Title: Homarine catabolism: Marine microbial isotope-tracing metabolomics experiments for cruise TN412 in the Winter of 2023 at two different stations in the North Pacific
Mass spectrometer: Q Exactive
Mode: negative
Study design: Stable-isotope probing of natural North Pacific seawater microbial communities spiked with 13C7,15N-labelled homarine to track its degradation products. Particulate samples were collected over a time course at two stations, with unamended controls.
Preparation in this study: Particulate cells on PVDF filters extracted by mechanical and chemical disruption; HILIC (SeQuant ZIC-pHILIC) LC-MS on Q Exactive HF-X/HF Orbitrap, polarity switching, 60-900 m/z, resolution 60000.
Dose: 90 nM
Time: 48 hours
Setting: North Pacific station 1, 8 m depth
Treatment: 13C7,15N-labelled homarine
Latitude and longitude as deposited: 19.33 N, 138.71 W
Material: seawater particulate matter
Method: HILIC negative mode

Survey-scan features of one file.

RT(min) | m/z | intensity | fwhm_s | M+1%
1.04 | 184.007 | 4.2e4 | 36 | -
1.04 | 212.876 | 3.4e4 | 8 | -
1.05 | 311.169 | 4.5e4 | 19 | -
1.07 | 157.012 | 3.9e4 | 18 | -
1.07 | 85.998 | 3.2e4 | 7 | -
1.09 | 92.024 | 1.9e5 | 4 | -
1.09 | 132.056 | 1.8e5 | 4 | -
1.09 | 120.056 | 1.3e5 | 4 | -
1.09 | 163.062 | 9.3e4 | 3 | -
1.09 | 110.035 | 8.1e4 | 3 | -
1.09 | 99.925 | 4.1e4 | 15 | -
1.10 | 145.970 | 4.2e4 | 18 | -
1.16 | 61.002 | 1.3e5 | 5 | -
1.16 | 141.000 | 1.0e5 | 12 | -
1.16 | 283.629 | 4.1e4 | 19 | -
1.16 | 239.113 | 2.7e4 | 16 | -
1.19 | 78.918 | 4.4e4 | 8 | -
1.19 | 117.018 | 4.2e4 | 16 | -
1.21 | 135.944 | 2.4e5 | 23 | -
1.23 | 165.040 | 6.4e4 | 7 | -
1.24 | 61.027 | 7.0e4 | 22 | -
1.24 | 134.894 | 4.5e4 | 20 | -
1.26 | 124.001 | 3.9e4 | 9 | -
1.27 | 204.913 | 4.3e4 | 29 | -
1.30 | 116.933 | 3.6e4 | 18 | -
1.30 | 652.789 | 3.3e4 | 9 | -
1.30 | 206.163 | 3.1e4 | 16 | -
1.32 | 265.149 | 4.4e4 | 12 | -
1.32 | 215.009 | 3.6e4 | 13 | -
1.32 | 129.055 | 2.1e4 | 7 | -
1.33 | 351.045 | 2.3e5 | 9 | -
1.33 | 314.900 | 6.7e4 | 6 | -
1.33 | 365.061 | 6.6e4 | 8 | -
1.33 | 579.811 | 3.9e4 | 11 | -
1.33 | 325.185 | 3.5e4 | 13 | -
1.35 | 401.028 | 3.3e4 | 9 | -
1.35 | 632.793 | 3.0e4 | 8 | -
1.36 | 72.992 | 3.6e4 | 6 | -
1.36 | 95.975 | 3.3e4 | 6 | -
1.36 | 145.970 | 2.8e4 | 10 | -
1.40 | 315.064 | 1.1e5 | 6 | -
1.41 | 301.048 | 1.8e5 | 7 | -
1.41 | 387.170 | 9.0e4 | 13 | -
1.43 | 287.033 | 6.3e4 | 5 | -
1.43 | 251.096 | 3.9e4 | 6 | -
1.46 | 112.985 | 3.6e4 | 9 | -
1.47 | 141.000 | 1.4e5 | 8 | -
1.47 | 294.179 | 1.1e5 | 8 | -
1.47 | 309.171 | 6.7e4 | 13 | -
1.47 | 227.202 | 4.7e4 | 21 | -
1.47 | 401.871 | 3.2e4 | 8 | -
1.49 | 237.036 | 1.7e5 | 5 | -
1.49 | 61.036 | 8.7e4 | 20 | -
1.49 | 129.055 | 3.4e4 | 5 | -
1.50 | 221.154 | 3.3e4 | 17 | -
1.52 | 249.970 | 1.4e5 | 94 | -
1.52 | 61.027 | 7.7e4 | 20 | -
1.52 | 283.629 | 5.0e4 | 16 | -
1.52 | 134.894 | 4.4e4 | 10 | -
1.53 | 135.944 | 2.2e5 | 131 | -
1.53 | 329.128 | 7.5e4 | 7 | -
1.53 | 283.638 | 6.1e4 | 572 | -
1.53 | 148.112 | 5.8e4 | 23 | -
1.53 | 203.013 | 4.8e4 | 4 | -
1.53 | 211.278 | 4.6e4 | 28 | -
1.55 | 214.081 | 2.6e5 | 37 | -
1.55 | 212.018 | 8.0e4 | 21 | -
1.55 | 185.154 | 7.8e4 | 8 | -
1.56 | 227.092 | 6.6e4 | 15 | -
1.56 | 119.010 | 5.6e4 | 5 | -
1.56 | 187.134 | 4.1e4 | 15 | -
1.56 | 139.017 | 3.9e4 | 5 | -
1.58 | 118.992 | 1.7e5 | 5 | -
1.58 | 100.039 | 3.1e4 | 15 | -
1.62 | 61.017 | 1.6e5 | 9 | -
1.62 | 212.876 | 5.3e4 | 34 | -
1.64 | 165.040 | 1.0e5 | 8 | -
1.64 | 288.998 | 9.2e4 | 5 | -
1.64 | 225.113 | 8.4e4 | 5 | -
1.65 | 101.023 | 3.2e4 | 8 | -
1.67 | 173.118 | 1.5e5 | 6 | -
1.67 | 88.987 | 4.3e4 | 11 | -
1.67 | 196.170 | 4.3e4 | 19 | -
1.67 | 116.933 | 3.9e4 | 9 | -
1.67 | 253.145 | 3.6e4 | 5 | -
1.69 | 313.145 | 4.8e4 | 10 | -
1.69 | 199.134 | 4.3e4 | 10 | -
1.69 | 87.008 | 3.5e4 | 9 | -
1.70 | 199.097 | 8.3e4 | 7 | -
1.70 | 221.082 | 5.3e4 | 7 | -
1.72 | 89.042 | 4.0e4 | 7 | -
1.73 | 103.998 | 3.2e4 | 11 | -
1.75 | 177.091 | 2.1e5 | 7 | -
1.75 | 339.904 | 6.3e4 | 54 | -
1.75 | 134.894 | 4.1e4 | 24 | -
1.75 | 311.169 | 3.6e4 | 14 | -
1.76 | 119.049 | 5.2e4 | 14 | -
1.78 | 271.086 | 7.3e4 | 6 | -
1.78 | 173.023 | 5.4e4 | 5 | -
1.78 | 95.975 | 4.3e4 | 16 | -
1.78 | 72.008 | 4.2e4 | 14 | -
1.78 | 78.918 | 3.5e4 | 13 | -
1.79 | 377.983 | 4.6e4 | 46 | -
1.79 | 238.127 | 3.9e4 | 17 | -
1.79 | 221.154 | 3.0e4 | 14 | -
1.81 | 179.034 | 8.8e4 | 6 | -
1.81 | 311.187 | 6.0e4 | 11 | -
1.81 | 151.039 | 5.4e4 | 38 | -
1.81 | 505.194 | 3.6e4 | 10 | -
1.81 | 215.009 | 2.8e4 | 12 | -
1.84 | 214.969 | 2.4e5 | 6 | -
1.84 | 216.965 | 9.8e4 | 4 | -
1.84 | 185.118 | 5.5e4 | 17 | -
1.84 | 160.084 | 4.7e4 | 7 | -
1.84 | 165.091 | 4.1e4 | 6 | -
1.85 | 157.011 | 4.2e4 | 32 | -
1.85 | 163.076 | 4.2e4 | 5 | -
1.88 | 204.913 | 2.6e4 | 14 | -
1.90 | 91.029 | 8.3e4 | 5 | -
1.90 | 165.019 | 7.1e4 | 10 | -
1.90 | 159.007 | 6.5e4 | 9 | -
1.90 | 82.040 | 6.1e4 | 7 | -
1.91 | 197.082 | 5.9e4 | 8 | -
1.91 | 135.970 | 4.8e4 | 25 | -
1.91 | 111.044 | 2.9e4 | 16 | -
1.93 | 169.877 | 2.8e4 | 4 | -
1.95 | 392.847 | 1.3e5 | 6 | -
1.95 | 180.840 | 1.2e5 | 6 | -
1.95 | 606.852 | 1.1e5 | 5 | -
1.95 | 390.848 | 1.1e5 | 5 | -
1.95 | 135.044 | 8.9e4 | 7 | -
1.95 | 604.852 | 7.6e4 | 5 | -
1.95 | 381.882 | 7.0e4 | 6 | -
1.96 | 176.843 | 2.1e5 | 6 | -
1.96 | 178.843 | 1.5e5 | 6 | -
1.96 | 178.839 | 7.8e4 | 7 | -
1.96 | 383.882 | 6.8e4 | 5 | -
1.96 | 167.877 | 5.2e4 | 5 | -
1.96 | 72.992 | 4.4e4 | 7 | -
1.98 | 129.091 | 1.8e5 | 8 | -
1.98 | 95.916 | 4.6e4 | 7 | -
1.98 | 206.163 | 3.0e4 | 6 | -
1.99 | 61.005 | 4.7e4 | 12 | -
2.01 | 171.102 | 1.7e5 | 18 | -
2.01 | 61.002 | 1.1e5 | 11 | -
2.01 | 329.124 | 6.6e4 | 9 | -
2.02 | 213.964 | 1.1e5 | 5 | -
2.02 | 115.039 | 5.1e4 | 70 | -
2.02 | 124.058 | 2.6e4 | 6 | -
2.04 | 145.086 | 1.1e5 | 5 | -
2.04 | 120.056 | 6.2e4 | 16 | -
2.05 | 112.985 | 1.2e5 | 5 | -
2.05 | 183.012 | 7.1e4 | 6 | -
2.05 | 211.278 | 3.8e4 | 13 | -
2.07 | 114.934 | 5.0e4 | 8 | -
2.08 | 184.007 | 4.4e4 | 11 | -
2.08 | 212.876 | 4.2e4 | 16 | -
2.08 | 250.037 | 3.4e4 | 11 | -
2.10 | 227.092 | 7.4e4 | 9 | -
2.10 | 564.413 | 4.8e4 | 19 | -
2.11 | 451.329 | 7.0e4 | 19 | -
2.11 | 190.948 | 4.7e4 | 5 | -
2.11 | 179.034 | 4.4e4 | 12 | -
2.13 | 193.108 | 1.1e5 | 6 | -
2.13 | 513.330 | 5.1e4 | 17 | -
2.14 | 300.182 | 1.1e5 | 8 | -
2.14 | 188.951 | 9.2e4 | 5 | -
2.14 | 375.130 | 7.8e4 | 11 | -
2.14 | 105.055 | 7.4e4 | 6 | -
2.14 | 111.019 | 5.3e4 | 38 | -
2.16 | 224.985 | 1.9e5 | 7 | -
2.16 | 61.017 | 1.2e5 | 5 | -
2.16 | 514.325 | 1.1e5 | 17 | -
2.16 | 311.169 | 4.4e4 | 5 | -
2.16 | 185.081 | 2.5e4 | 5 | -
2.17 | 199.007 | 1.8e5 | 6 | -
2.17 | 179.038 | 1.3e5 | 5 | -
2.17 | 138.019 | 1.3e5 | 8 | -
2.17 | 338.245 | 1.0e5 | 14 | -
2.19 | 228.161 | 2.1e5 | 5 | -
2.19 | 137.024 | 1.2e5 | 5 | -
2.19 | 401.241 | 1.1e5 | 15 | -
2.19 | 154.087 | 7.7e4 | 16 | -
2.19 | 114.935 | 5.9e4 | 15 | -
2.19 | 473.283 | 4.6e4 | 46 | -
2.19 | 187.133 | 3.9e4 | 5 | -
2.19 | 72.992 | 3.7e4 | 6 | -
2.20 | 283.119 | 1.1e5 | 11 | -
2.20 | 129.055 | 9.5e4 | 9 | -
2.20 | 180.033 | 7.8e4 | 4 | -
2.23 | 75.989 | 9.6e4 | 4 | -
2.23 | 140.977 | 4.7e4 | 14 | -
2.25 | 61.001 | 2.0e5 | 6 | -
2.25 | 163.039 | 5.4e4 | 6 | -
2.25 | 76.986 | 5.0e4 | 4 | -
2.25 | 201.076 | 4.2e4 | 10 | -
2.25 | 227.020 | 3.1e4 | 6 | -
2.27 | 305.124 | 1.1e5 | 5 | -
2.27 | 239.140 | 8.2e4 | 77 | -
2.27 | 360.240 | 7.7e4 | 4 | -
